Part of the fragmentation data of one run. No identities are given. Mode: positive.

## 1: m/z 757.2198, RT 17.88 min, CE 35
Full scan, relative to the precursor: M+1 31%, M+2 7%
287.169 [583]
433.097 [65]
449.058 [1000]
595.036 [302]
610.928 [589]

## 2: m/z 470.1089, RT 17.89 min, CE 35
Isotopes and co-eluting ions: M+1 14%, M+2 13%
177.225 [50]
251.076 [563]
305.988 [88]
340.905 [482]
380.051 [1000]
395.068 [53]

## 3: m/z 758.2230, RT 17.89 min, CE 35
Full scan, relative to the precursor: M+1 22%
281.085 [75]
287.056 [608]
288.132 [579]
397.125 [46]
433.247 [85]
434.187 [108]
449.000 [549]
450.008 [1000]
502.930 [56]
594.570 [101]
595.372 [214]
596.100 [392]
610.847 [138]
612.000 [933]
739.793 [134]

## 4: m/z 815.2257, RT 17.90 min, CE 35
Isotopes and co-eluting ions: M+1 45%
287.081 [450]
449.144 [384]
611.002 [1000]
652.816 [76]

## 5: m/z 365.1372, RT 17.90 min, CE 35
132.160 [59]
235.148 [1000]
291.010 [59]
300.773 [42]
328.283 [110]
329.356 [55]
347.318 [449]
348.244 [50]
349.321 [45]

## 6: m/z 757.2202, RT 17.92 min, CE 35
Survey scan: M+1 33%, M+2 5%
287.048 [614]
433.136 [73]
449.027 [1000]
594.926 [482]
611.043 [562]

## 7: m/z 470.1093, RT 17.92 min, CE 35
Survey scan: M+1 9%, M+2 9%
177.168 [58]
211.069 [41]
251.089 [577]
305.929 [88]
340.917 [536]
380.047 [1000]
395.078 [78]

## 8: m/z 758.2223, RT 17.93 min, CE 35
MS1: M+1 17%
281.162 [128]
287.121 [688]
288.120 [468]
428.941 [61]
433.242 [129]
434.378 [57]
449.056 [633]
450.126 [1000]
474.156 [47]
502.923 [49]
548.159 [51]
595.082 [288]
596.102 [509]
611.324 [394]
612.068 [484]
676.806 [53]
739.996 [63]

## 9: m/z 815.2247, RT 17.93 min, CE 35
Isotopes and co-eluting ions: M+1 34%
287.194 [456]
449.120 [336]
611.122 [1000]
653.059 [102]

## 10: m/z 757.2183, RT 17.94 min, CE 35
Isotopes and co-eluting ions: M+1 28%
287.157 [603]
433.137 [66]
449.029 [1000]
594.896 [550]
610.905 [472]

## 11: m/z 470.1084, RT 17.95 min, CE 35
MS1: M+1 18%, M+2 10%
177.175 [66]
211.115 [53]
251.136 [650]
306.121 [93]
340.885 [515]
380.071 [1000]
395.141 [86]
451.962 [51]

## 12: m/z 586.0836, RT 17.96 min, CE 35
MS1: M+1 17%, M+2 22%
243.009 [47]
354.109 [52]
457.100 [1000]
511.019 [162]

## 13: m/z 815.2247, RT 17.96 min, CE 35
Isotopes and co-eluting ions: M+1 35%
287.123 [380]
437.966 [74]
439.968 [90]
449.100 [392]
611.077 [1000]
653.041 [87]

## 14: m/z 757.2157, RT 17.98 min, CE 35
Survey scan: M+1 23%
287.062 [606]
329.111 [41]
431.194 [59]
433.081 [135]
449.163 [1000]
547.973 [41]
553.595 [74]
594.928 [869]
610.920 [499]
737.288 [63]
741.213 [43]

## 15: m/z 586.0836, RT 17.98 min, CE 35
243.122 [43]
353.974 [46]
457.121 [1000]
511.076 [142]

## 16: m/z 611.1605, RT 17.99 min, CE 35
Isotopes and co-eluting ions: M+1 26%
195.178 [56]
287.046 [196]
366.251 [43]
369.266 [44]
397.267 [168]
398.234 [379]
399.203 [69]
437.160 [61]
448.314 [264]
449.157 [1000]
450.298 [67]
578.444 [150]

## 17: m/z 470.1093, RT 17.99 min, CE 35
177.089 [51]
211.091 [52]
251.104 [534]
306.189 [63]
340.951 [503]
380.053 [1000]
395.130 [100]
452.128 [51]

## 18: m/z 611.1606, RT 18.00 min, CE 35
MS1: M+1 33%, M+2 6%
195.151 [45]
287.068 [256]
366.258 [45]
397.365 [167]
398.301 [312]
399.275 [53]
448.485 [331]
449.166 [1000]
450.331 [49]
578.285 [112]

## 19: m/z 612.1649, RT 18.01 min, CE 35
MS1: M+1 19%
287.117 [280]
288.208 [48]
397.185 [60]
398.254 [120]
399.228 [157]
449.018 [1000]
450.093 [318]
579.232 [71]

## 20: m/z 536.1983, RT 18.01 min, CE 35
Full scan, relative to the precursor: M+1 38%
162.829 [60]
177.136 [332]
195.056 [626]
271.012 [70]
288.854 [78]
324.964 [1000]
338.961 [183]
342.145 [124]
356.198 [115]
356.869 [130]
517.613 [52]
518.245 [104]

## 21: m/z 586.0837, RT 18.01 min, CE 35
354.010 [48]
439.101 [46]
457.028 [1000]
511.050 [144]

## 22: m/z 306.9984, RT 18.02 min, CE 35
130.134 [103]
260.996 [68]
263.187 [44]
265.910 [1000]
283.294 [61]
289.063 [71]

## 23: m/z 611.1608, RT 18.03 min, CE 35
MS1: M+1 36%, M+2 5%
287.201 [263]
397.212 [69]
398.267 [184]
449.001 [1000]
578.230 [67]

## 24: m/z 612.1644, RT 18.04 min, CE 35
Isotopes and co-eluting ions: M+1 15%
287.130 [305]
288.216 [52]
398.270 [73]
399.271 [81]
449.028 [1000]
450.096 [302]

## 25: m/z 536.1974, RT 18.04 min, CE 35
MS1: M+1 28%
173.131 [72]
177.195 [452]
195.079 [559]
271.035 [84]
324.884 [1000]
337.976 [132]
339.040 [202]
342.080 [69]
355.818 [63]
356.658 [202]
388.676 [43]
397.273 [44]
403.252 [45]
415.209 [41]
431.117 [50]
443.183 [59]
489.094 [40]
500.146 [84]
504.038 [44]
510.374 [57]
517.215 [102]
518.180 [192]
519.075 [90]
526.905 [62]

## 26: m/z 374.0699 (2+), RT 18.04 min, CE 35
164.154 [394]
178.170 [60]
212.176 [207]
230.057 [75]
244.117 [163]
247.224 [77]
251.183 [98]
259.965 [82]
269.362 [76]
277.155 [114]
284.075 [92]
300.045 [124]
301.234 [72]
309.535 [126]
312.070 [140]
314.137 [89]
316.835 [64]
319.512 [92]
327.340 [186]
328.236 [482]
329.179 [559]
332.999 [252]
338.223 [354]
342.148 [60]
345.589 [138]
346.444 [75]
355.419 [126]
356.244 [1000]
357.870 [486]
360.492 [70]
365.302 [148]
436.367 [75]
440.720 [112]
584.786 [88]
614.239 [90]
632.297 [110]

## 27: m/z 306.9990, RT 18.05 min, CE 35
130.111 [215]
235.178 [41]
247.183 [44]
260.987 [141]
262.743 [70]
265.852 [1000]
278.925 [56]
280.064 [55]
289.175 [137]
291.190 [58]
297.921 [64]
298.693 [242]

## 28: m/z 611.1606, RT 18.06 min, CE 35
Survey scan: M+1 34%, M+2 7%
287.162 [285]
397.354 [145]
398.247 [245]
448.410 [185]
449.140 [1000]
450.309 [43]
578.204 [89]

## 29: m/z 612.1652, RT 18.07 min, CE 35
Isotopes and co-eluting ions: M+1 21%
287.076 [326]
288.176 [67]
397.264 [83]
398.250 [131]
399.243 [180]
448.454 [84]
449.089 [1000]
450.139 [432]
579.137 [87]

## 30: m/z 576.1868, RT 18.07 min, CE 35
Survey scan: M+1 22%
181.136 [242]
269.091 [576]
308.119 [44]
325.924 [52]
379.191 [43]
397.292 [44]
429.146 [1000]
446.870 [191]
483.186 [76]
558.035 [992]

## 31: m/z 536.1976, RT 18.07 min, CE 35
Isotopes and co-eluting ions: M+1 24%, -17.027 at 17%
162.948 [54]
173.201 [178]
177.156 [302]
195.102 [432]
320.351 [76]
324.159 [76]
324.867 [1000]
334.061 [77]
338.874 [130]
345.017 [47]
348.176 [71]
356.177 [235]
374.029 [172]
423.908 [45]
438.910 [75]
443.336 [46]
444.296 [59]
445.130 [51]
454.105 [65]
460.869 [100]
472.226 [80]
475.233 [60]
476.213 [59]
489.245 [99]
489.935 [72]
494.672 [48]
500.229 [48]
500.905 [54]
504.378 [63]
505.078 [95]
517.288 [90]
518.163 [425]
519.052 [169]
519.942 [52]
526.881 [52]
527.632 [55]

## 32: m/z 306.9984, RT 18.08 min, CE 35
130.103 [171]
149.083 [43]
243.234 [45]
244.180 [82]
246.909 [42]
260.838 [128]
262.845 [82]
265.877 [1000]
275.704 [162]
279.045 [68]
279.946 [65]
288.298 [42]
289.123 [173]
291.077 [61]
297.826 [60]

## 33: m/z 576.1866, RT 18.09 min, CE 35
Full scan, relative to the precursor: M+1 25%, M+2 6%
181.180 [166]
269.061 [445]
325.969 [43]
379.165 [45]
397.136 [52]
429.044 [987]
447.037 [146]
483.125 [58]
558.070 [1000]

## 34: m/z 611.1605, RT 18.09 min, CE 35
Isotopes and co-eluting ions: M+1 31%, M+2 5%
195.114 [70]
196.140 [43]
236.102 [53]
287.137 [235]
397.235 [239]
398.231 [486]
399.244 [83]
437.216 [68]
448.399 [364]
449.190 [1000]
450.238 [107]
578.273 [232]
579.389 [49]

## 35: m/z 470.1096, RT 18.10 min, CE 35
177.162 [85]
251.163 [680]
306.015 [151]
339.154 [46]
340.912 [726]
380.058 [1000]
394.996 [43]

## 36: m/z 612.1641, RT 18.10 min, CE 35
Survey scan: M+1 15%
195.117 [65]
196.206 [48]
287.097 [230]
288.193 [141]
366.157 [46]
397.239 [143]
398.255 [352]
399.230 [429]
437.145 [61]
438.210 [73]
448.387 [115]
449.089 [1000]
450.133 [923]
451.192 [70]
579.189 [242]
580.396 [42]

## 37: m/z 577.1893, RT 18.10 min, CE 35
181.078 [189]
269.075 [483]
270.197 [57]
308.036 [42]
429.090 [950]
430.173 [205]
446.915 [189]
482.972 [65]
558.055 [1000]
559.054 [279]

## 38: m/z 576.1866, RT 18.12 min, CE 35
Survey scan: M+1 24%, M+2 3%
181.136 [166]
269.132 [445]
308.084 [49]
325.974 [40]
397.192 [53]
429.159 [980]
447.002 [129]
483.202 [64]
558.023 [1000]

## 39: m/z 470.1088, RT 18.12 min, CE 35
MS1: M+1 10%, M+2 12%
177.087 [88]
211.072 [55]
251.058 [790]
306.181 [126]
339.080 [42]
340.878 [792]
380.028 [1000]
395.033 [43]

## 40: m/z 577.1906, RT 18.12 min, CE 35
181.099 [175]
269.061 [445]
270.132 [64]
325.916 [42]
397.125 [43]
429.027 [908]
430.058 [210]
446.966 [190]
483.023 [61]
558.065 [1000]
559.100 [288]

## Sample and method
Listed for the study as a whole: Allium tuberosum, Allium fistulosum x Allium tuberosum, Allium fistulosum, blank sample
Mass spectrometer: LTQ-FT (Thermo Fisher Scientific)
Sample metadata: cultivar: Nakamidori; tissue: leaf; organism: Allium fistulosum x Allium tuberosum
Study: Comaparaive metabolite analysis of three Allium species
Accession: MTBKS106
